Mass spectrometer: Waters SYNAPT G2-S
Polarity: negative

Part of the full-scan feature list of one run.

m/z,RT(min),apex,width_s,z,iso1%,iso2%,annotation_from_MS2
328.151,2.19,1.3e4,17,-,-,-,
338.088,2.19,1.2e4,25,-,-,-,
401.144,2.19,1.1e4,17,1,21,-,
261.043,2.19,1.1e4,17,-,-,-,
304.085,2.19,8.3e3,17,-,-,-,
137.061,2.19,7.9e3,17,-,-,-,
169.087,2.19,6.3e3,17,-,-,-,
292.086,2.19,5.0e3,24,-,-,-,
415.123,2.19,4.6e3,21,-,-,-,
259.028,2.19,4.2e3,17,-,-,-,
293.123,2.19,3.8e3,17,-,-,-,
252.087,2.19,3.8e3,49,-,-,-,
211.061,2.19,3.7e3,17,-,-,-,
228.087,2.19,3.1e3,36,-,-,-,
239.056,2.19,2.8e3,33,-,-,-,
273.007,2.27,4.3e5,17,-,-,-,C10H9O7S-
275.023,2.27,1.6e5,17,-,-,-,
193.050,2.27,1.1e5,17,-,-,-,
233.012,2.27,9.8e4,17,-,-,-,
258.992,2.27,6.3e4,25,-,-,-,
359.134,2.27,6.2e4,17,1,17,-,
179.035,2.27,2.1e4,25,-,-,-,
134.037,2.27,1.3e4,21,-,-,-,
158.082,2.27,1.2e4,21,-,-,-,
153.056,2.27,1.1e4,21,-,-,-,
289.002,2.27,1.1e4,21,-,-,-,
135.045,2.27,1.0e4,17,-,-,-,
206.046,2.27,9.9e3,21,-,-,-,
369.081,2.27,9.0e3,17,1,18,-,
347.170,2.27,8.2e3,21,-,-,-,
399.128,2.27,7.3e3,24,-,-,-,
229.017,2.27,5.1e3,21,-,-,-,
443.191,2.27,4.9e3,17,-,-,-,
149.061,2.27,4.8e3,21,-,-,-,
303.144,2.27,4.4e3,24,-,-,-,
337.150,2.27,4.4e3,17,-,-,-,
209.044,2.27,3.5e3,21,-,-,-,
172.992,2.33,1.9e6,22,-,-,-,C6H6O4S [M-H]-
261.088,2.33,7.0e4,13,-,-,-,
160.040,2.33,2.8e4,17,-,-,-,
245.012,2.33,1.7e4,21,-,-,-,
255.088,2.33,6.6e3,24,-,-,-,
230.103,2.33,5.3e3,13,-,-,-,
409.152,2.33,5.0e3,33,-,-,-,
401.108,2.33,4.5e3,21,-,-,-,
355.103,2.33,4.0e3,17,-,-,-,
212.003,2.41,7.0e6,16,-,-,-,
132.045,2.41,9.3e4,12,-,-,-,
218.996,2.41,5.0e4,16,-,-,-,
242.996,2.41,3.0e4,16,-,-,-,
161.024,2.41,1.1e4,21,-,-,-,
163.040,2.41,6.3e3,37,-,-,-,
178.051,2.47,2.0e6,12,-,-,-,C9H8NO3-
145.062,2.47,2.0e5,17,1,5,-,
127.051,2.47,2.3e4,20,-,-,-,
250.071,2.47,1.6e4,33,-,-,-,
217.107,2.47,1.4e4,20,-,-,-,
128.035,2.47,6.1e3,17,-,-,-,
306.101,2.47,6.1e3,17,-,-,-,
248.096,2.47,5.1e3,21,-,-,-,
210.077,2.47,3.8e3,20,-,-,-,
241.119,2.53,5.5e5,16,1,10,-,C11H17N2O4-
287.022,2.53,9.2e4,20,-,-,-,
373.112,2.53,8.1e4,16,1,16,-,
399.164,2.53,3.9e4,16,1,18,-,
357.117,2.53,3.6e4,16,1,17,-,
371.133,2.53,3.1e4,24,-,-,-,
367.102,2.53,2.5e4,25,-,-,-,
335.133,2.53,1.9e4,17,-,-,-,
197.081,2.53,1.5e4,16,-,-,-,
395.094,2.53,1.4e4,20,-,-,-,
361.112,2.53,1.3e4,24,-,-,-,
289.038,2.53,1.3e4,12,-,-,-,
333.118,2.53,1.2e4,16,-,-,-,
233.012,2.53,1.2e4,16,-,-,-,
383.043,2.53,1.1e4,20,-,-,-,
195.066,2.53,7.9e3,20,-,-,-,
162.056,2.53,7.5e3,46,-,-,-,
213.076,2.53,7.5e3,34,-,-,-,
222.079,2.53,7.4e3,29,-,-,-,
347.133,2.53,6.2e3,41,-,-,-,
153.092,2.53,4.4e3,29,-,-,-,
197.129,2.53,3.8e3,20,-,-,-,
383.095,2.53,3.1e3,24,-,-,-,
330.137,2.53,3.0e3,25,-,-,-,
219.063,2.53,2.9e3,20,-,-,-,
401.180,2.61,1.2e5,17,1,17,-,C19H29O9-
259.118,2.61,4.2e4,17,1,14,-,
403.193,2.61,1.2e4,17,-,-,-,
379.159,2.61,1.2e4,17,1,20,-,
281.100,2.61,9.0e3,17,-,-,-,
429.209,2.61,8.3e3,32,-,-,-,
445.206,2.61,4.6e3,36,1,29,-,
257.102,2.61,3.8e3,41,-,-,-,
393.048,2.61,3.7e3,12,-,-,-,
415.031,2.61,3.0e3,20,-,-,-,
193.035,2.67,4.6e4,17,1,6,-,
371.097,2.67,4.0e4,17,-,-,-,
215.092,2.67,3.1e4,17,1,10,-,C10H15O5-
259.027,2.67,2.8e4,17,-,-,-,
343.138,2.67,1.8e4,20,1,18,-,
299.076,2.67,7.4e3,22,-,-,-,
237.074,2.67,7.2e3,22,-,-,-,
455.154,2.67,5.5e3,22,-,-,-,
267.123,2.67,4.0e3,34,-,-,-,
131.036,2.67,4.0e3,29,-,-,-,
285.134,2.67,3.3e3,25,-,-,-,
393.175,2.67,3.0e3,25,-,-,-,
345.154,2.75,7.1e5,13,1,14,-,C16H25O8-
201.113,2.75,6.3e4,17,-,-,-,
127.076,2.75,2.0e4,17,-,-,-,
469.133,2.75,1.6e4,17,-,-,-,
193.048,2.75,1.5e4,17,-,-,-,
413.142,2.75,5.9e3,17,-,-,-,
405.174,2.75,5.3e3,34,-,-,-,
465.195,2.75,4.6e3,20,-,-,-,
429.175,2.75,3.8e3,29,-,-,-,
245.139,2.75,3.3e3,22,-,-,-,
225.112,2.75,3.1e3,32,-,-,-,
416.163,2.75,3.0e3,17,-,-,-,
203.001,2.81,9.6e4,20,-,-,-,C7H7O5S-
245.048,2.81,6.5e4,25,1,11,-,
350.087,2.81,5.1e4,12,-,-,-,
157.087,2.81,2.5e4,25,-,-,-,
175.024,2.81,2.1e4,32,1,8,-,
123.045,2.81,1.3e4,17,-,-,-,
403.159,2.81,1.2e4,36,1,18,-,
349.149,2.81,1.1e4,17,-,-,-,
421.170,2.81,9.0e3,17,-,-,-,
199.097,2.81,8.4e3,32,-,-,-,
155.107,2.81,7.8e3,22,-,-,-,
415.159,2.81,6.6e3,20,-,-,-,
385.111,2.81,3.5e3,25,-,-,-,
507.206,2.81,3.1e3,37,-,-,-,
477.102,2.81,2.9e3,34,-,-,-,
419.190,2.81,2.8e3,58,-,-,-,
427.195,2.89,1.1e5,15,1,22,-,
399.164,2.89,2.7e4,15,-,-,-,
230.996,2.89,2.1e4,20,-,-,-,
113.024,2.89,1.8e4,36,1,7,-,
243.123,2.89,1.3e4,32,-,-,-,
363.128,2.89,1.1e4,12,-,-,-,
333.119,2.89,1.1e4,20,-,-,-,
341.123,2.89,9.0e3,17,-,-,-,
107.050,2.95,5.3e5,12,1,6,-,
187.097,2.95,6.8e4,12,-,-,-,
187.007,3.01,6.0e6,12,1,10,-,C7H7O4S-
173.082,3.01,9.7e3,15,-,-,-,
557.057,3.09,5.6e4,13,-,-,-,
273.006,3.09,1.6e4,17,-,-,-,
345.118,3.09,7.3e3,25,-,-,-,
255.134,3.15,4.9e5,20,-,-,-,C12H19N2O4-
375.128,3.15,2.0e5,17,1,14,3,
145.061,3.15,1.2e5,20,-,-,-,
203.001,3.15,4.6e4,13,-,-,-,C7H7O5S-
397.109,3.15,3.3e4,20,1,15,-,
175.024,3.15,2.3e4,17,-,-,-,
199.097,3.15,1.7e4,17,-,-,-,
401.141,3.15,1.7e4,20,-,-,-,
221.079,3.15,1.2e4,24,-,-,-,
241.107,3.15,1.0e4,25,-,-,-,
447.221,3.15,7.2e3,17,1,23,-,
403.194,3.15,4.5e3,17,-,-,-,
185.082,3.23,4.4e5,13,-,-,-,
207.063,3.23,9.7e4,22,-,-,-,
427.195,3.23,3.9e4,17,1,25,-,
343.138,3.23,1.3e4,17,-,-,-,
403.159,3.23,1.2e4,24,-,-,-,
206.082,3.23,9.4e3,25,-,-,-,
368.079,3.23,8.5e3,25,-,-,-,
233.012,3.23,7.6e3,17,-,-,-,
429.210,3.23,7.4e3,32,1,25,-,
443.154,3.23,6.2e3,29,-,-,-,
165.055,3.23,4.1e3,17,-,-,-,
171.102,3.23,4.0e3,17,-,-,-,
331.139,3.23,3.0e3,13,-,-,-,
217.107,3.29,4.8e4,17,-,-,-,C10H17O5-
239.090,3.29,1.4e4,17,-,-,-,C10H16NaO5-
478.169,3.29,1.4e4,29,-,-,-,
349.148,3.29,1.0e4,20,-,-,-,
445.170,3.29,7.1e3,20,1,20,-,
283.027,3.29,5.5e3,20,-,-,-,
397.149,3.29,4.7e3,17,-,-,-,
181.087,3.29,3.8e3,17,-,-,-,
178.051,3.29,3.4e3,37,-,-,-,
371.131,3.29,3.4e3,17,-,-,-,
335.170,3.29,3.3e3,13,-,-,-,
381.115,3.29,3.2e3,17,-,-,-,
372.110,3.37,2.3e4,12,-,-,-,
212.002,3.37,2.0e4,15,1,10,-,C8H6NO4S-
341.123,3.37,1.0e4,15,-,-,-,
321.154,3.37,9.8e3,12,-,-,-,
557.257,3.37,9.1e3,20,1,30,-,
259.027,3.37,6.9e3,20,-,-,-,
369.117,3.37,4.0e3,12,-,-,-,
429.135,3.37,3.9e3,15,-,-,-,
439.159,3.43,6.9e4,17,1,22,-,
267.134,3.43,4.3e4,17,1,16,5,C13H19N2O4-
363.164,3.43,2.9e4,12,-,-,-,
236.092,3.43,1.5e4,25,-,-,-,
